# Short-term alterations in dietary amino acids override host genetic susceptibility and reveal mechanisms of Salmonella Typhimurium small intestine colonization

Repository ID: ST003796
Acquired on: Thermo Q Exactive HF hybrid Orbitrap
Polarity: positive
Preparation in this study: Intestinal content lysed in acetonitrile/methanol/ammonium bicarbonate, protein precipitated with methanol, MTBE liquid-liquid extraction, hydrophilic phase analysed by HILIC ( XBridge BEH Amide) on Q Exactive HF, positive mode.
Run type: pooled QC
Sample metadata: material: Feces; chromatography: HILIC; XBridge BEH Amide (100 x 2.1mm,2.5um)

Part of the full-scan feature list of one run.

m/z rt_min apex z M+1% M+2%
343.123 9.12 3.8e5 - - -
404.250 9.12 3.7e5 - - -
679.287 9.14 4.3e5 - - -
572.312 9.14 3.7e5 - - -
83.061 9.14 3.4e5 - - -
439.142 9.14 3.3e5 - - -
747.389 9.14 3.3e5 - - -
554.311 9.14 3.3e5 - - -
417.160 9.16 1.8e6 1 17 -
251.070 9.16 1.7e6 - - -
331.026 9.16 1.1e6 - - -
255.107 9.16 9.3e5 - - -
516.801 9.16 7.5e5 2 59 -
111.055 9.16 6.7e5 - - -
591.272 9.16 6.6e5 1 29 -
505.138 9.16 5.5e5 - - -
265.239 9.16 5.2e5 - - -
290.207 9.16 4.4e5 - - -
157.108 9.16 3.6e5 - - -
847.411 9.16 3.5e5 3 148 -
158.093 9.18 1.8e6 - - -
523.342 9.18 1.6e6 1 25 -
116.071 9.18 1.6e6 1 8 -
292.114 9.18 8.5e5 - - -
174.534 9.18 7.9e5 - - -
197.101 9.18 7.8e5 - - -
175.707 9.18 7.7e5 - - -
697.454 9.18 6.8e5 - - -
70.065 9.18 6.7e5 - - -
320.109 9.18 6.7e5 - - -
598.799 9.18 5.8e5 2 73 -
358.185 9.18 5.5e5 - - -
811.400 9.18 4.0e5 2 87 -
260.172 9.20 1.2e6 - - -
400.145 9.20 8.0e5 - - -
389.696 9.20 3.2e5 - - -
1015.506 9.20 3.2e5 2 105 -
677.340 9.20 3.1e5 3 105 -
371.213 9.20 2.8e5 - - -
347.177 9.23 5.5e5 2 52 -
433.204 9.23 3.9e5 - - -
175.137 9.23 3.5e5 - - -
265.195 9.25 4.5e5 - - -
543.398 9.25 4.3e5 1 29 -
414.235 9.25 4.0e5 3 84 -
276.119 9.28 1.9e6 1 11 -
333.213 9.28 1.4e6 1 17 -
343.209 9.28 5.4e5 - - -
618.321 9.28 5.0e5 1 28 -
360.224 9.30 2.2e6 1 15 -
466.214 9.30 2.2e6 1 18 -
235.093 9.30 2.0e6 - - -
568.284 9.30 5.4e5 1 22 -
329.193 9.32 2.2e6 1 12 -
279.210 9.32 1.2e6 2 21 -
323.145 9.32 1.1e6 - - -
247.104 9.32 8.3e5 - - -
461.272 9.32 7.3e5 - - -
315.203 9.32 5.4e5 1 22 -
323.128 9.32 5.2e5 - - -
373.219 9.32 5.1e5 - - -
733.363 9.32 4.8e5 1 26 -
518.830 9.32 3.8e5 2 38 -
786.878 9.32 3.1e5 2 84 -
403.230 9.32 3.0e5 - - -
487.287 9.32 2.8e5 - - -
244.166 9.34 2.2e6 1 11 -
301.151 9.34 1.3e6 - - -
663.854 9.34 4.4e5 - - -
360.150 9.34 4.2e5 - - -
623.316 9.34 4.1e5 1 35 -
388.255 9.34 3.8e5 - - -
446.261 9.34 3.1e5 - - -
435.240 9.37 2.6e6 2 46 -
129.102 9.37 2.5e6 1 9 -
234.181 9.37 7.7e5 - - -
417.187 9.37 7.2e5 1 23 20
869.473 9.37 6.4e5 1 53 -
426.246 9.37 5.7e5 - - -
501.303 9.39 1.6e6 1 27 -
246.181 9.39 1.4e6 1 11 -
148.110 9.39 1.1e6 - - -
249.072 9.39 8.6e5 - - -
293.218 9.39 8.3e5 - - -
118.086 9.39 8.1e5 - - -
827.990 9.39 5.1e5 2 97 -
347.229 9.39 3.9e5 - - -
400.719 9.39 3.9e5 - - -
652.284 9.39 3.9e5 - - -
169.095 9.39 3.5e5 - - -
631.313 9.39 3.4e5 2 53 -
457.277 9.39 3.1e5 - - -
131.084 9.39 2.9e5 - - -
318.141 9.39 2.9e5 - - -
849.721 9.41 1.6e6 3 122 -
174.135 9.41 1.5e6 - - -
637.793 9.41 1.2e6 2 39 -
398.178 9.41 6.0e5 - - -
146.662 9.41 4.3e5 - - -
147.565 9.41 4.2e5 - - -
112.076 9.41 3.2e5 - - -
328.187 9.43 2.6e6 - - -
422.757 9.43 2.0e6 2 39 -
350.119 9.43 8.9e5 - - -
637.543 9.43 7.9e5 2 117 -
515.319 9.43 5.5e5 1 30 -
844.507 9.43 5.2e5 - - -
349.135 9.43 4.8e5 - - -
378.115 9.43 4.1e5 - - -
496.225 9.43 3.9e5 - - -
406.157 9.43 3.0e5 - - -
643.359 9.43 2.8e5 2 68 -
375.224 9.46 7.7e5 1 19 -
406.212 9.46 7.4e5 - - -
408.209 9.46 5.3e5 - - -
475.738 9.46 3.8e5 2 64 -
432.244 9.46 3.8e5 - - -
771.400 9.46 3.6e5 1 52 -
116.071 9.48 2.5e6 1 6 -
262.103 9.48 2.3e6 1 10 -
115.087 9.48 6.2e5 - - -
403.193 9.48 5.4e5 - - -
289.151 9.48 3.3e5 - - -
345.213 9.50 1.9e6 1 17 -
651.282 9.50 1.4e6 - - -
299.135 9.50 1.2e6 - - -
461.272 9.50 1.1e6 1 23 -
317.193 9.50 1.1e6 1 12 -
110.071 9.50 1.0e6 - - -
521.239 9.50 9.9e5 - - -
374.214 9.50 7.6e5 - - -
465.209 9.50 4.8e5 - - -
614.305 9.50 4.1e5 2 76 -
448.277 9.50 3.2e5 - - -
431.261 9.52 9.5e5 - - -
557.293 9.52 7.1e5 2 54 -
298.151 9.52 6.3e5 - - -
479.605 9.52 5.4e5 3 86 -
718.904 9.52 5.4e5 2 68 -
387.198 9.52 5.0e5 - - -
546.325 9.52 4.8e5 - - -
391.146 9.52 4.6e5 - - -
373.219 9.52 4.3e5 - - -
664.362 9.52 4.1e5 1 32 -
496.251 9.52 4.0e5 - - -
203.103 9.52 3.7e5 - - -
304.187 9.52 3.5e5 - - -
247.153 9.52 3.5e5 - - -
637.265 9.52 3.0e5 - - -
309.129 9.52 3.0e5 - - -
360.150 9.54 1.9e6 1 13 -
361.208 9.54 1.4e6 1 15 -
416.214 9.54 1.3e6 1 16 -
725.246 9.54 6.9e5 - - -
487.288 9.54 5.5e5 - - -
307.102 9.54 4.2e5 - - -
222.656 9.54 3.9e5 - - -
472.245 9.54 3.7e5 - - -
545.305 9.54 3.6e5 - - -
386.239 9.54 3.3e5 - - -
333.140 9.54 2.9e5 - - -
85.029 9.57 2.3e6 - - -
163.060 9.57 2.3e6 1 5 -
247.140 9.57 2.1e6 - - -
274.140 9.57 1.8e6 1 12 -
97.029 9.57 1.7e6 - - -
406.146 9.57 1.7e6 1 17 -
219.153 9.57 1.3e6 - - -
127.039 9.57 1.2e6 - - -
145.050 9.57 1.2e6 - - -
356.156 9.57 1.2e6 1 14 -
476.272 9.57 1.0e6 1 26 -
359.204 9.57 1.0e6 1 16 -
454.241 9.57 9.5e5 1 23 -
389.214 9.57 9.5e5 - - -
278.123 9.57 9.3e5 1 10 -
282.118 9.57 8.6e5 1 18 -
487.166 9.57 8.5e5 - - -
280.139 9.57 6.7e5 - - -
130.548 9.57 6.4e5 - - -
385.219 9.57 6.1e5 - - -
475.288 9.57 5.7e5 1 17 -
193.113 9.57 5.6e5 - - -
404.251 9.57 5.0e5 - - -
328.139 9.57 4.8e5 1 16 -
726.268 9.57 4.5e5 - - -
549.213 9.57 3.9e5 - - -
130.551 9.57 3.4e5 - - -
204.087 9.57 3.2e5 - - -
373.208 9.57 3.2e5 - - -
289.092 9.57 3.1e5 - - -
800.266 9.57 3.1e5 1 26 -
278.087 9.59 1.9e6 1 10 -
146.129 9.59 6.9e5 - - -
260.053 9.59 6.7e5 - - -
367.172 9.59 5.9e5 - - -
695.360 9.59 5.9e5 2 72 -
340.162 9.59 5.9e5 - - -
397.256 9.59 5.7e5 - - -
837.889 9.59 4.4e5 2 97 -
